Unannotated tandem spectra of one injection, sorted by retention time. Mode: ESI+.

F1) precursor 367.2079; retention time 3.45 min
367.2094 <1000>; 251.1239 <278>; 365.1902 <270>; 349.1953 <163>; 331.1868 <140>; 151.1134 <138>; 236.1446 <132>; 105.0724 <128>; 252.1313 <124>; 348.1044 <118>; 127.0760 <115>; 239.0926 <115>; 165.0981 <113>; 315.1880 <113>; 163.0712 <111>; 195.0983 <109>; 285.0394 <109>; 359.2601 <109>; 101.0584 <107>; 132.0608 <107>; 112.0856 <103>; 276.0825 <103>

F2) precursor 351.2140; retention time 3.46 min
351.2146 <1000>; 235.0918 <217>; 349.1982 <183>; 147.0696 <172>; 289.0879 <161>; 114.0982 <139>; 208.0722 <139>; 151.0988 <134>; 325.0042 <134>; 279.0832 <132>; 123.0455 <130>; 194.0506 <130>; 268.0459 <128>; 307.1577 <128>; 207.1441 <123>; 207.1985 <119>; 127.0715 <116>; 207.8944 <114>; 161.0592 <112>; 310.1158 <112>; 155.1280 <105>; 285.0260 <105>

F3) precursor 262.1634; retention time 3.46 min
227.1297 <1000>; 180.0776 <527>; 145.1041 <507>; 209.1171 <432>; 245.0806 <412>; 181.1208 <406>; 191.1152 <406>; 164.0372 <392>; 243.1549 <392>; 197.1171 <378>; 152.9986 <372>; 262.1647 <372>; 254.1129 <351>; 191.1345 <304>; 217.0712 <304>; 227.1595 <304>; 229.1315 <297>; 217.0947 <284>; 245.1304 <284>; 175.0604 <270>; 245.1024 <263>; 244.0392 <250>

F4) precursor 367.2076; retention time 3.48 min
367.2126 <1000>; 293.1454 <383>; 329.1747 <278>; 215.1599 <258>; 306.0646 <258>; 286.0370 <250>; 171.1398 <242>; 365.1858 <242>; 201.8678 <238>; 356.1882 <234>; 294.1495 <226>; 310.0632 <226>; 234.1266 <222>; 288.8817 <222>; 365.1342 <214>; 87.0851 <210>; 146.1092 <206>; 309.1733 <206>; 211.1373 <202>; 351.2306 <202>; 290.9973 <198>; 323.1753 <198>

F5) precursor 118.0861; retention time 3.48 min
118.0845 <1000>; 109.1023 <212>

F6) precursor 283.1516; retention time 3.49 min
185.1277 <1000>; 148.9366 <924>; 181.1890 <899>; 242.0835 <861>; 83.0806 <671>; 163.1143 <620>; 259.1509 <582>; 210.0929 <570>; 159.1124 <557>; 207.1012 <557>; 223.1318 <519>; 266.1485 <481>; 281.1327 <481>; 179.1344 <456>; 231.1672 <316>; 177.0466 <291>; 149.1575 <240>

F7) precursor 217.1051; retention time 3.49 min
217.1076 <1000>; 151.0841 <465>; 173.0801 <433>; 183.1127 <420>; 93.0730 <376>; 170.0933 <357>; 101.0564 <344>; 198.1455 <287>; 201.1144 <280>; 175.0972 <274>; 137.1346 <268>; 183.1404 <261>; 211.0420 <229>; 115.9360 <146>

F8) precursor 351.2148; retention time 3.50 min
351.2114 <1000>; 333.1614 <251>; 333.2086 <239>; 235.0965 <228>; 250.1483 <208>; 123.1382 <188>; 296.1201 <188>; 205.0551 <165>; 171.1008 <157>; 331.1470 <157>; 333.3465 <151>; 307.1925 <148>; 349.1978 <148>; 200.0502 <142>; 253.9894 <142>; 197.0808 <140>; 237.0957 <140>; 293.1319 <140>; 294.3507 <128>; 315.2021 <125>; 289.0812 <114>; 299.1760 <114>

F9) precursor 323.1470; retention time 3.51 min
323.1466 <1000>; 114.0918 <732>; 133.0702 <688>; 179.1070 <635>; 315.0892 <635>; 304.1964 <591>; 123.1382 <559>; 238.1958 <559>; 263.1732 <559>; 187.0750 <516>; 305.1715 <516>; 321.1631 <516>; 258.0002 <505>; 282.9958 <473>; 245.1554 <452>; 181.0446 <441>; 279.1196 <430>; 279.1895 <430>; 288.2064 <430>; 319.2172 <420>; 261.1871 <355>; 126.0539 <290>

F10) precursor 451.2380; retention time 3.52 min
451.2326 <1000>; 282.0969 <472>; 99.0421 <444>; 193.0881 <394>; 343.2368 <387>; 417.2108 <387>; 229.0413 <380>; 337.1867 <380>; 251.0924 <373>; 435.2684 <373>; 335.1565 <359>; 262.0585 <345>; 164.0729 <338>; 383.2194 <338>; 449.2540 <338>; 272.1691 <331>; 417.2392 <331>; 409.9298 <303>; 418.1778 <296>; 433.1723 <296>; 436.3018 <296>; 423.4956 <289>

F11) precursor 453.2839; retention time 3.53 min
453.2787 <1000>; 333.0743 <391>; 366.1506 <374>; 228.1275 <368>; 213.1294 <351>; 168.0667 <345>; 267.1581 <345>; 180.0802 <339>; 399.2020 <328>; 433.2551 <328>; 365.1394 <316>; 153.0920 <305>; 277.1273 <305>; 451.2355 <305>; 271.9264 <293>; 255.0677 <287>; 390.2327 <281>; 137.0578 <276>; 308.9686 <270>; 349.1661 <264>; 111.9867 <259>; 337.0516 <259>

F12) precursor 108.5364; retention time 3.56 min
98.5103 <1000>; 77.9948 <441>; 90.9506 <441>; 97.5187 <441>; 87.0016 <147>; 98.7218 <126>; 93.7319 <42>

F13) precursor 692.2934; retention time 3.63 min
151.0376 <1000>; 169.0526 <380>; 313.0893 <341>; 349.2030 <268>; 327.1687 <248>; 310.0806 <239>; 194.0976 <231>; 177.0915 <223>; 377.2959 <223>; 187.0803 <214>; 246.7952 <214>; 127.0378 <200>; 151.0792 <194>; 295.0853 <194>; 363.1855 <192>; 159.0847 <186>; 644.3161 <183>; 208.0692 <177>; 321.2091 <177>; 521.1799 <177>; 164.0881 <175>; 314.0947 <166>

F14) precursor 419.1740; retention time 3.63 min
315.0876 <1000>; 171.1345 <892>; 205.0834 <682>; 153.0919 <589>; 217.0814 <582>; 363.0871 <550>; 403.2459 <550>; 403.1757 <520>; 190.0668 <512>; 145.0873 <504>; 330.1135 <488>; 417.3405 <481>; 249.0991 <465>; 269.1372 <465>; 240.0278 <450>; 265.1181 <450>; 264.0768 <442>; 384.2495 <442>; 85.0619 <434>; 167.0670 <434>; 273.2063 <434>; 387.0972 <434>

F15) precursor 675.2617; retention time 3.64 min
151.0407 <1000>; 313.0945 <374>; 295.0796 <252>; 672.7606 <208>; 525.9836 <206>; 500.1570 <190>; 315.0963 <181>; 314.1054 <157>; 353.1968 <155>; 245.0969 <150>; 575.5312 <150>; 309.2027 <142>; 335.1819 <142>; 167.1070 <137>; 356.8376 <135>; 376.2696 <135>; 349.1957 <133>; 284.1473 <130>; 337.1611 <130>; 371.1010 <130>; 657.1564 <128>; 169.0472 <126>

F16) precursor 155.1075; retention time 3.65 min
155.1076 <1000>; 109.0996 <480>; 119.0900 <407>; 95.0880 <350>; 131.9786 <201>; 127.1141 <198>; 113.0591 <195>; 110.0242 <192>; 113.9602 <188>; 85.0271 <185>; 137.0969 <164>; 81.0314 <161>; 110.1055 <161>; 99.0817 <122>

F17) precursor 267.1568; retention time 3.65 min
267.1581 <1000>; 208.9621 <595>; 213.1265 <446>; 133.0977 <426>; 85.1023 <419>; 202.0741 <406>; 109.1003 <372>; 99.0817 <365>; 183.1047 <351>; 129.0512 <344>; 182.9890 <344>; 207.1384 <338>; 251.1775 <338>; 231.1340 <331>; 215.1512 <304>; 226.0993 <304>; 249.1808 <297>; 179.1052 <291>; 249.0930 <284>; 229.0744 <257>; 220.0808 <149>; 247.0734 <74>

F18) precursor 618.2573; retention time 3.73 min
618.2649 <1000>; 101.0584 <299>; 616.2421 <299>; 516.4619 <246>; 391.2010 <243>; 285.3181 <239>; 217.1386 <232>; 335.0982 <218>; 437.2097 <215>; 168.0384 <208>; 556.0829 <208>; 143.1115 <204>; 141.0900 <201>; 175.0946 <201>; 349.1920 <201>; 397.2225 <201>; 505.9578 <201>; 615.2366 <197>; 498.3003 <190>; 602.2311 <190>; 127.0760 <183>; 251.1491 <183>

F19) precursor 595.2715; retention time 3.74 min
184.0742 <1000>; 307.1671 <797>; 383.1925 <706>; 283.1700 <678>; 362.1790 <636>; 593.3152 <560>; 130.0922 <497>; 394.1108 <490>; 303.1955 <476>; 107.0478 <455>; 180.0724 <455>; 269.0561 <441>; 511.0957 <434>; 239.1235 <420>; 349.1663 <420>; 297.1098 <406>; 366.6989 <406>; 385.1017 <406>; 184.1032 <399>; 351.1677 <392>; 181.0555 <385>; 495.2125 <385>

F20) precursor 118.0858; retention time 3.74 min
118.0861 <1000>; 91.0550 <264>

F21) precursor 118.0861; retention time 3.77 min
118.0869 <1000>; 117.1120 <152>; 118.3069 <85>; 118.2291 <49>; 118.1945 <46>; 118.1145 <33>

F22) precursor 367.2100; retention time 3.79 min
367.2109 <1000>; 237.1172 <447>; 250.1515 <411>; 316.1700 <411>; 347.9747 <393>; 313.1445 <381>; 347.1557 <375>; 265.0859 <363>; 165.0865 <357>; 249.1433 <357>; 365.1947 <339>; 141.0547 <322>; 123.0853 <315>; 348.1046 <310>; 349.1884 <303>; 249.7555 <298>; 207.0984 <292>; 251.0736 <292>; 309.1644 <286>; 351.1451 <274>; 249.1025 <268>; 265.0115 <268>

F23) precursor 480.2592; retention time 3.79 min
480.2558 <1000>; 283.1701 <985>; 107.0490 <856>; 165.1008 <614>; 104.0723 <599>; 367.1659 <523>; 285.0127 <508>; 138.0721 <492>; 415.0738 <477>; 415.2318 <477>; 109.0650 <470>; 205.0836 <470>; 267.1591 <470>; 331.1182 <470>; 463.2820 <470>; 252.0763 <447>; 261.1326 <432>; 393.2361 <432>; 163.0408 <424>; 308.0260 <424>; 241.0116 <417>; 95.0473 <402>

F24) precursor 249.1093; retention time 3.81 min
249.1118 <1000>; 158.9971 <223>; 232.0689 <223>; 233.1695 <201>; 175.1131 <166>; 224.9709 <166>; 159.0699 <162>; 153.1265 <151>; 183.0106 <151>

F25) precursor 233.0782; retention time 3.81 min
233.0778 <1000>; 197.1200 <244>; 193.0882 <241>; 152.0607 <233>; 124.1196 <226>; 184.0907 <226>; 217.1039 <218>; 197.0334 <203>; 190.1245 <192>; 76.0790 <162>; 227.9986 <90>; 173.1012 <45>

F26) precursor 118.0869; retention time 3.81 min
118.0858 <1000>; 118.3480 <144>; 118.1080 <99>; 118.1253 <69>; 118.4561 <64>

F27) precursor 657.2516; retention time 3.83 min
181.0499 <1000>; 343.1005 <340>; 193.1544 <232>; 655.1351 <227>; 141.8183 <210>; 655.2267 <204>; 201.0948 <193>; 298.1248 <174>; 184.0726 <171>; 182.0530 <168>; 581.2064 <166>; 357.0518 <163>; 532.6476 <160>; 344.1066 <152>; 544.5505 <152>; 654.2602 <149>; 181.0807 <146>; 183.0537 <146>; 209.0800 <146>; 377.1186 <146>; 388.1465 <146>; 407.1655 <146>

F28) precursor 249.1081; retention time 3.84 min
233.1176 <1000>; 249.1119 <1000>; 191.0659 <968>; 107.0420 <873>; 198.0673 <857>; 187.1104 <793>; 212.1323 <698>; 117.0711 <651>; 231.1462 <651>; 191.1346 <333>

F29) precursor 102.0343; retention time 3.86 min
102.0341 <1000>; 88.0209 <812>; 84.9612 <753>; 79.0174 <741>

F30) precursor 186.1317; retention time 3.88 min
163.1136 <1000>; 156.0696 <383>; 172.0802 <281>; 183.0915 <260>; 151.9824 <255>; 84.9612 <240>; 171.1062 <240>; 167.1173 <219>; 127.0946 <204>; 125.0561 <199>; 181.1297 <189>; 109.1025 <179>; 127.9359 <71>; 145.0995 <66>

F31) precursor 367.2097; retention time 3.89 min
367.2061 <1000>; 365.1377 <811>; 349.1910 <712>; 207.1044 <658>; 331.1981 <577>; 168.0644 <567>; 247.1049 <559>; 279.0703 <559>; 167.0736 <514>; 293.0735 <504>; 365.2356 <504>; 126.1456 <496>; 171.1244 <496>; 135.0776 <487>; 284.9458 <478>; 175.1106 <469>; 101.0586 <450>; 141.0902 <441>; 167.1199 <441>; 213.1065 <441>; 155.1059 <432>; 303.0087 <432>

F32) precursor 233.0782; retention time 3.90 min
215.1302 <1000>; 105.0725 <573>; 147.9921 <556>; 224.1012 <539>; 217.1071 <530>; 184.1096 <504>; 197.1158 <461>; 216.1498 <461>; 151.0732 <444>; 130.9735 <402>; 202.0432 <393>; 173.0803 <385>; 99.0818 <342>; 179.1373 <325>; 151.1038 <316>; 203.1354 <273>; 205.0922 <188>; 155.1158 <103>

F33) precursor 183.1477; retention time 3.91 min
141.9557 <1000>; 165.0523 <293>; 177.9738 <289>; 174.0808 <280>; 165.0906 <276>; 126.0562 <249>; 155.0687 <240>; 85.0748 <227>; 97.9689 <213>; 93.0673 <200>; 142.9594 <200>; 130.0695 <173>; 156.1375 <151>; 159.9738 <138>; 113.9624 <133>; 166.1114 <44>

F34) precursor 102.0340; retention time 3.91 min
88.0218 <1000>; 97.0267 <753>; 79.0165 <741>; 100.1115 <123>

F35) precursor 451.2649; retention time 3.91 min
451.2676 <1000>; 123.0434 <582>; 449.2561 <446>; 205.0325 <347>; 359.2416 <333>; 179.0841 <319>; 370.0641 <305>; 133.0681 <296>; 143.1044 <286>; 207.1357 <286>; 161.1300 <282>; 170.0909 <282>; 297.0824 <282>; 139.1136 <272>; 151.0818 <272>; 167.0684 <268>; 244.1109 <263>; 306.1797 <258>; 381.1250 <258>; 385.1836 <258>; 369.1374 <253>; 211.1004 <244>

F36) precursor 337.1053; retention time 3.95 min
337.1064 <1000>; 329.1819 <530>; 86.0954 <457>; 335.1848 <450>; 137.0957 <437>; 239.1509 <411>; 174.0911 <397>; 306.1516 <377>; 301.1390 <351>; 293.1854 <344>; 231.1309 <338>; 166.1291 <318>; 218.8439 <298>; 301.1839 <298>; 283.0459 <278>; 320.2978 <252>; 167.1068 <219>; 321.1807 <205>; 169.0501 <185>; 219.0762 <166>; 320.3903 <126>; 307.1158 <40>

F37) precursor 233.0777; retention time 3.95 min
233.0771 <1000>; 119.0865 <627>; 133.1023 <530>; 216.0590 <530>; 218.1005 <522>; 177.0598 <425>; 107.0851 <418>; 173.0775 <381>; 180.0962 <381>; 217.1093 <366>; 197.1561 <321>; 214.1114 <313>; 175.0683 <269>

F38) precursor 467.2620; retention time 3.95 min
275.1518 <1000>; 465.2431 <907>; 230.1135 <732>; 391.1875 <721>; 174.0780 <701>; 465.2765 <701>; 153.0920 <670>; 311.1914 <629>; 431.2242 <629>; 147.0719 <618>; 222.0878 <618>; 224.1039 <618>; 311.2440 <618>; 431.0894 <618>; 296.1919 <608>; 435.1978 <608>; 452.3038 <608>; 352.2447 <598>; 179.0652 <587>; 379.0549 <587>; 151.1086 <577>; 209.0770 <556>

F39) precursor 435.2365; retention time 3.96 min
435.2373 <1000>; 433.2621 <485>; 209.0827 <407>; 400.2631 <383>; 125.0582 <359>; 251.1270 <359>; 412.7682 <359>; 415.2356 <353>; 397.2105 <341>; 207.1441 <335>; 153.0871 <329>; 317.0825 <329>; 418.0760 <329>; 123.0764 <323>; 269.1992 <323>; 298.6741 <317>; 405.7344 <317>; 109.1023 <311>; 323.1146 <311>; 337.2450 <305>; 403.2236 <305>; 139.0760 <299>

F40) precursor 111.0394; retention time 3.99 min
99.0124 <1000>; 88.0230 <973>; 97.0278 <946>; 108.0195 <946>; 98.0376 <892>; 86.9998 <216>

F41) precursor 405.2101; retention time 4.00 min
387.2008 <1000>; 175.0974 <991>; 243.1223 <877>; 97.1049 <562>; 271.0157 <562>; 297.6785 <562>; 388.0482 <544>; 163.0787 <535>; 139.1082 <526>; 403.2247 <526>; 262.1163 <518>; 227.1296 <509>; 258.1470 <509>; 223.1259 <500>; 387.2928 <491>; 211.1633 <482>; 291.1092 <482>; 189.1197 <474>; 91.0530 <465>; 169.0940 <456>; 203.1294 <456>; 209.1230 <456>

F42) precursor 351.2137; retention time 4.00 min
351.2151 <1000>; 125.0581 <373>; 333.2098 <362>; 261.0938 <357>; 247.0701 <346>; 275.0660 <330>; 349.1621 <324>; 179.1051 <292>; 204.1166 <292>; 267.2132 <265>; 333.1468 <260>; 307.1541 <254>; 307.2447 <238>; 281.2226 <227>; 238.0730 <205>; 241.1626 <205>; 169.1069 <200>; 235.0918 <200>; 265.1245 <200>; 310.0806 <200>; 123.0389 <173>; 281.0226 <146>

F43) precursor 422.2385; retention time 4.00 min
387.1970 <1000>; 213.1129 <687>; 209.0827 <634>; 177.1232 <560>; 217.1112 <560>; 189.1088 <537>; 309.1711 <515>; 153.0551 <470>; 271.0485 <470>; 123.0761 <463>; 161.0970 <455>; 137.0205 <418>; 403.2450 <418>; 157.0827 <403>; 277.2165 <403>; 195.0654 <388>; 375.2598 <388>; 97.0677 <381>; 296.0550 <381>; 249.1180 <373>; 355.0260 <373>; 225.1169 <366>

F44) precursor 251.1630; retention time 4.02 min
251.1636 <1000>; 233.1583 <519>; 232.0990 <289>; 183.1046 <248>; 175.0682 <234>; 233.0722 <229>; 228.9599 <225>; 230.1135 <202>; 101.0584 <87>

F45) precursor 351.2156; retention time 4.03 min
238.0792 <1000>; 315.0926 <839>; 193.1245 <827>; 93.0691 <816>; 151.0792 <816>; 201.1273 <793>; 197.0137 <782>; 271.0779 <770>; 292.0665 <747>; 289.0795 <690>; 315.1985 <678>; 107.0851 <667>; 322.6501 <667>; 198.0811 <644>; 215.0403 <632>; 335.2145 <609>; 187.1102 <598>; 241.0206 <586>; 295.1731 <575>; 205.1375 <552>; 317.1674 <552>; 108.0872 <540>

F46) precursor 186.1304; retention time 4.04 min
163.1147 <1000>; 181.1290 <511>; 139.0878 <393>; 167.1095 <363>; 141.1208 <341>; 142.0836 <333>; 121.1039 <326>; 165.1902 <326>; 127.0952 <311>; 111.0798 <289>; 107.0852 <274>; 157.1177 <244>; 128.0505 <170>

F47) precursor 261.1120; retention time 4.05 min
261.1125 <1000>; 207.1414 <398>; 144.0835 <356>; 220.0337 <304>; 151.0720 <288>; 252.1331 <288>; 134.0743 <272>; 221.1114 <267>; 181.1276 <236>; 227.1618 <236>; 225.1499 <230>; 149.0944 <220>; 187.8862 <204>; 215.1046 <204>; 243.1612 <131>

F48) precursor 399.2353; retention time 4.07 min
399.2339 <1000>; 383.2039 <339>; 135.1168 <293>; 164.9628 <293>; 145.0706 <285>; 378.6721 <281>; 243.1581 <256>; 210.1218 <252>; 307.1961 <244>; 141.0901 <240>; 390.1621 <240>; 383.2350 <231>; 209.1116 <223>; 239.1295 <223>; 345.2064 <223>; 317.0543 <219>; 98.0672 <215>; 107.0872 <215>; 195.1432 <215>; 197.0809 <215>; 217.1445 <215>; 347.2001 <211>

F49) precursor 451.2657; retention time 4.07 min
433.2059 <1000>; 434.2098 <692>; 451.2670 <348>; 155.0698 <329>; 173.0787 <291>; 449.2480 <251>; 417.2450 <215>; 449.2125 <160>; 156.0759 <152>; 389.1891 <146>; 157.0828 <141>; 217.1124 <133>; 227.1199 <127>; 405.1902 <122>; 151.1111 <116>; 273.1178 <116>; 275.2024 <116>; 431.0690 <116>; 145.0419 <112>; 373.2218 <110>; 171.1373 <106>; 271.1730 <106>

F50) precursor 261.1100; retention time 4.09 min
149.0629 <1000>; 239.1080 <872>; 212.1033 <731>; 117.9849 <705>; 151.1502 <667>; 217.0332 <590>; 195.1044 <513>; 185.0981 <500>; 197.1283 <487>; 175.1499 <474>; 215.0521 <436>; 149.1284 <269>

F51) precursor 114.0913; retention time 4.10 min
114.0910 <1000>; 109.2561 <337>; 96.9933 <273>; 97.1010 <249>

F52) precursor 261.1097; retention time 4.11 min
261.1114 <1000>; 245.0403 <486>; 210.1103 <427>; 141.0901 <420>; 165.1314 <398>; 180.0163 <362>; 231.0615 <348>; 183.1101 <297>; 192.0178 <297>; 189.0870 <275>; 191.0851 <254>; 187.0668 <232>; 228.1036 <196>; 222.1235 <188>

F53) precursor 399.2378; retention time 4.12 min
149.1017 <1000>; 183.1021 <935>; 249.0899 <842>; 352.2014 <829>; 358.9023 <803>; 397.2107 <803>; 355.2173 <777>; 123.0809 <750>; 157.0230 <737>; 241.0702 <737>; 289.2030 <724>; 320.0418 <684>; 365.2345 <684>; 370.1787 <684>; 288.1289 <658>; 107.0864 <645>; 121.0602 <645>; 173.1273 <645>; 101.0565 <632>; 233.0815 <619>; 356.1396 <619>; 163.1093 <592>

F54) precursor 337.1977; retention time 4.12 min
337.1966 <1000>; 127.1051 <349>; 283.1664 <343>; 307.1021 <343>; 320.1877 <329>; 219.1087 <322>; 133.0909 <315>; 335.1347 <315>; 225.1469 <301>; 127.1455 <294>; 209.1145 <267>; 220.0573 <247>; 167.0683 <226>; 318.2306 <226>

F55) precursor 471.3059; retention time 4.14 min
471.3091 <1000>; 261.1078 <528>; 94.0768 <310>; 118.0647 <296>; 191.1097 <296>; 194.0726 <292>; 282.1001 <287>; 229.1044 <282>; 211.0939 <259>; 227.7823 <259>; 359.2562 <259>; 137.0577 <245>; 207.0668 <245>; 262.1099 <245>; 313.0914 <241>; 126.0985 <236>; 270.1884 <236>; 401.2580 <236>; 419.0032 <236>; 236.0895 <231>; 370.3658 <231>; 177.0836 <222>

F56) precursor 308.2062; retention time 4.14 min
273.1734 <1000>; 127.1118 <584>; 223.1377 <552>; 97.0990 <480>; 197.0193 <472>; 91.0568 <440>; 243.1796 <432>; 251.1616 <432>; 165.0901 <424>; 189.1580 <424>; 220.0660 <416>; 114.0642 <400>; 221.1910 <392>; 214.0474 <384>; 261.1099 <384>; 121.8839 <344>; 238.0792 <344>; 245.1490 <328>; 255.1216 <320>; 215.1424 <312>; 153.0895 <288>; 243.1517 <288>

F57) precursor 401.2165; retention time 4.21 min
401.2184 <1000>; 133.0976 <356>; 307.0912 <351>; 213.1112 <340>; 351.1261 <335>; 183.1044 <314>; 357.1078 <314>; 297.2053 <309>; 313.1898 <303>; 365.1931 <298>; 335.2108 <287>; 137.0949 <282>; 209.1200 <277>; 187.1183 <271>; 250.1167 <266>; 345.1801 <266>; 266.1029 <261>; 97.0265 <250>; 129.0895 <250>; 151.1109 <245>; 273.1799 <245>; 252.2023 <239>

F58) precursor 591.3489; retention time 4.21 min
278.1917 <1000>; 279.1958 <305>; 234.1345 <302>; 191.0712 <165>; 506.6955 <152>; 209.1085 <147>; 420.1758 <138>; 556.2935 <138>; 575.3214 <135>; 178.0743 <133>; 377.1915 <133>; 204.0882 <125>; 267.1579 <123>; 575.3337 <123>; 414.1342 <118>; 507.1609 <118>; 545.1809 <115>; 283.0490 <113>; 393.2148 <113>; 589.3189 <113>; 156.1149 <111>; 185.1195 <111>

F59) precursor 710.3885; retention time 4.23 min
278.1873 <1000>; 279.1959 <626>; 213.1149 <406>; 444.8682 <406>; 230.9526 <374>; 308.1200 <287>; 108.0542 <268>; 128.0616 <256>; 211.0911 <256>; 535.2094 <256>; 223.1378 <252>; 689.1999 <248>; 81.0331 <244>; 181.0553 <244>; 273.8541 <236>; 400.0365 <236>; 177.0889 <232>; 245.1304 <232>; 704.3545 <228>; 357.1268 <224>; 386.1396 <224>; 658.9055 <224>

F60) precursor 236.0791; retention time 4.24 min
181.0633 <1000>; 141.0215 <850>; 162.0547 <825>; 182.0651 <763>; 229.0743 <763>; 193.1212 <738>; 214.0620 <700>; 163.0255 <613>; 203.1607 <587>; 175.0735 <575>; 219.0468 <575>; 103.0728 <563>; 145.0131 <488>; 219.0969 <475>; 146.1669 <75>

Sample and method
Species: Homo sapiens
Instrument: maXis
Sample: clinical group: healthy; method: C18 reverse phase, ESI positive, maXis; material: skin swab; extract: ethanol-water (1:1)
Project: Metabolites of psoriasis vs healthy skin Pilot study
